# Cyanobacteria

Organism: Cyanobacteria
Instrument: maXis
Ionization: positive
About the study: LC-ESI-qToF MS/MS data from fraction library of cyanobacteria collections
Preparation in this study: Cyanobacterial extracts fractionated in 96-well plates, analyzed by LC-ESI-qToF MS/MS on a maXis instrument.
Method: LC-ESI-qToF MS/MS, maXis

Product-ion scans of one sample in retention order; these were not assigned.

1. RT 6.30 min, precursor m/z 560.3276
mz,intensity
221.0908,4
290.1714,19
291.1782,4
293.1434,9
372.2377,2
379.1803,3
390.2263,4
457.2998,11
458.3041,3
483.0454,3
484.0441,2
485.0405,3
488.2671,4
560.3312,100

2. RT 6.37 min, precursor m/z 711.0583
mz,intensity
188.0531,15
219.0938,8
241.0294,8
391.0968,8
425.0782,8
427.0856,9
444.0587,52
445.0578,100
446.0557,55
447.0526,15
455.0664,9
465.5508,9
499.0029,13
501.0028,18

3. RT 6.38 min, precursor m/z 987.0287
mz,intensity
389.1069,20
391.0977,26
415.0526,21
417.0488,18
447.0639,27
483.0431,16
487.0073,79
488.0086,31
489.0033,100
490.0092,31
490.9997,36
492.0110,18
522.9831,19
526.9846,23

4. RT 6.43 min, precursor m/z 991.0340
mz,intensity
389.1096,32
415.0555,20
447.0685,51
449.0628,55
483.0399,23
485.0341,31
487.0112,49
489.0042,100
490.0059,57
491.0023,75
492.9989,56
524.9781,20
528.9899,37
989.0450,24

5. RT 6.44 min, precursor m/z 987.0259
mz,intensity
188.0553,18
389.1073,38
391.1047,18
400.0318,13
403.0339,13
415.0551,26
417.0573,11
487.0051,83
488.0115,23
489.0045,100
490.0068,24
491.0032,41
493.0053,13
524.9810,19

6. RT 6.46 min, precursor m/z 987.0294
mz,intensity
389.1046,13
415.0533,22
417.0490,15
425.0810,9
487.0073,68
488.0102,31
489.0033,100
490.0035,22
491.0017,39
492.0021,11
492.9998,9
522.9872,10
526.9778,13
987.0366,10

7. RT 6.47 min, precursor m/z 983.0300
mz,intensity
171.0257,9
202.0604,9
389.1078,33
391.1081,15
400.0344,14
402.0260,12
415.0508,24
417.0478,18
487.0050,100
488.0105,41
489.0018,96
490.0058,25
491.0051,39
522.9780,18

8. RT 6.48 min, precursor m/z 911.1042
mz,intensity
413.0810,56
415.0809,32
447.0654,54
448.0654,14
449.0610,100
450.0647,26
451.0557,71
452.0492,17
453.0531,28
483.0433,66
484.0422,28
485.0368,77
486.0407,13
487.0358,19

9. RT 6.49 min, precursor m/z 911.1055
mz,intensity
413.0827,84
414.0843,19
415.0784,43
417.0718,18
447.0646,90
448.0674,22
449.0614,100
450.0624,21
451.0556,99
453.0526,25
483.0439,96
484.0421,30
485.0413,57
487.0331,41

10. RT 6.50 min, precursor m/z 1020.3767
mz,intensity
223.9942,2
262.0990,2
290.1705,3
405.9878,3
415.1923,2
450.0658,2
485.0424,6
487.0376,3
488.2731,3
560.3293,100
561.3314,29
562.3318,12
563.1877,2
563.3329,3

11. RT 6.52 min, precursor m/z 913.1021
mz,intensity
413.0814,51
414.0880,37
415.0785,49
417.0820,16
447.0645,63
449.0577,100
450.0627,20
451.0576,98
452.0660,19
453.0522,27
483.0450,57
485.0391,85
486.0402,24
487.0403,34

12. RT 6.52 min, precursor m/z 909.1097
mz,intensity
413.0833,48
414.0896,16
415.0805,39
416.0837,14
447.0654,46
448.0660,15
449.0598,100
450.0594,25
451.0549,65
452.0568,16
453.0557,13
483.0468,53
485.0422,41
487.0325,14

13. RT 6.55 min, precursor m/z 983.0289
mz,intensity
188.0515,14
353.1323,10
389.1076,22
390.1110,11
401.0394,16
415.0516,15
417.0462,13
425.0831,21
487.0064,100
488.0135,18
489.0030,84
490.0056,32
491.0038,21
524.9813,10

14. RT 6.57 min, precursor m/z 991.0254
mz,intensity
173.0205,19
389.1121,21
391.1063,26
416.0633,18
417.0497,28
485.0332,19
487.0064,46
488.0111,24
489.0060,100
490.0060,26
491.0017,71
492.9973,18
526.9810,19
989.0129,21

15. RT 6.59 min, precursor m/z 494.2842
mz,intensity
194.1176,8
196.0901,6
216.0993,12
217.0818,7
236.0883,7
250.1036,6
276.1205,62
277.1216,13
312.1544,6
434.2621,8
462.2625,8
476.2698,15
477.2793,8
494.2851,100

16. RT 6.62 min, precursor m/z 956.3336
mz,intensity
276.1192,46
449.0648,23
450.0662,15
451.0580,33
483.0425,21
485.0391,18
487.0393,26
488.0387,19
489.0368,37
490.0324,18
494.2841,100
495.2926,19
499.0137,21
501.0132,14

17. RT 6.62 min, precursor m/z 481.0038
mz,intensity
134.0945,6
143.0228,4
179.0024,5
188.0522,13
202.0625,3
206.9959,7
238.0396,4
389.1108,5
425.0874,5
445.0310,4
447.0667,100
448.0695,18
448.1128,3
449.0644,29

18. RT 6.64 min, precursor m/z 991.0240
mz,intensity
268.1351,14
389.1051,15
391.1021,12
402.0370,12
415.0522,14
417.0506,17
425.0780,13
487.0118,20
488.0027,18
489.0023,100
490.0066,32
491.0024,45
492.0046,19
492.9955,30

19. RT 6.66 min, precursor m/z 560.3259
mz,intensity
188.0550,20
276.1631,23
290.1743,24
292.1870,43
293.1481,21
447.0661,53
449.0591,21
450.0652,19
483.0435,71
484.0508,34
485.0340,58
486.9954,30
487.0447,30
560.3287,100

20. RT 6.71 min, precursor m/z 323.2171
mz,intensity
121.0626,17
165.0867,7
179.1054,8
205.1136,7
207.1384,7
208.1439,26
221.1171,9
223.1328,10
235.1278,8
249.1466,100
250.1467,16
278.2191,6
305.2093,23
323.2204,66

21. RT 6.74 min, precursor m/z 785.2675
mz,intensity
323.2234,6
324.2215,5
389.1089,6
425.0888,5
447.0668,72
448.0669,20
449.0630,61
450.0663,12
451.0618,8
483.0436,61
484.0447,20
485.0390,100
486.0448,19
487.0360,35

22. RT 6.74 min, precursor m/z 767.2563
mz,intensity
305.2080,91
306.2105,31
307.2109,9
447.0658,49
448.0698,16
449.0619,50
451.0630,11
452.0701,8
483.0427,78
484.0463,23
485.0399,100
486.0407,23
487.0359,17
488.0411,21

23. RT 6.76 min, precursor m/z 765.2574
mz,intensity
181.0033,10
206.9950,10
305.2068,87
306.2113,25
389.1102,9
447.0653,75
448.0663,18
449.0614,42
451.0609,8
483.0431,100
484.0463,37
485.0404,60
486.0367,18
487.0345,23

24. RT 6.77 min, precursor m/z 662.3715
mz,intensity
210.1450,7
229.1620,7
232.1293,15
288.1578,15
295.1721,7
323.2194,12
365.2267,9
388.2153,15
402.2227,14
460.7648,8
515.8554,7
516.2261,8
551.4293,8
662.3760,100

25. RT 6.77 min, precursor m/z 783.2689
mz,intensity
188.0505,15
226.9471,12
323.2219,13
391.0999,7
447.0649,90
448.0681,19
449.0612,60
451.0584,12
483.0433,100
484.0486,38
485.0419,96
486.0416,18
487.0385,32
488.0367,7

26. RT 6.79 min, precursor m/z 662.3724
mz,intensity
210.1466,7
226.9515,6
232.1289,7
248.1679,5
264.1655,5
288.1607,7
364.2650,5
373.1572,5
388.2055,7
402.2217,16
403.2291,4
439.1979,4
448.0928,4
662.3768,100

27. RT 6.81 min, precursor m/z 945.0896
mz,intensity
389.1084,6
390.1049,4
391.1071,5
447.0674,83
448.0687,22
449.0644,50
450.0648,16
451.0618,9
483.0432,100
484.0441,30
485.0411,93
486.0424,21
487.0358,34
488.0454,4

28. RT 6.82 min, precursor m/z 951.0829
mz,intensity
389.1056,8
447.0653,36
448.0685,31
449.0616,73
450.0650,33
451.0632,29
452.0572,8
483.0415,34
484.0427,14
485.0396,100
486.0438,25
487.0372,74
488.0405,16
489.0355,11

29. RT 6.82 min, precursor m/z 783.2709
mz,intensity
323.2170,13
389.1059,11
447.0655,72
448.0677,23
449.0647,50
450.0621,29
451.0618,14
452.0629,13
481.0016,11
483.0417,100
484.0457,26
485.0382,96
486.0405,23
487.0341,27

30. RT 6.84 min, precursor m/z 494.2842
mz,intensity
143.0255,20
171.0184,15
179.0021,20
180.9972,44
188.0541,32
206.9936,18
208.9936,28
217.0771,100
218.0804,26
242.9739,33
244.9700,54
246.9649,23
461.0421,17
463.0456,13
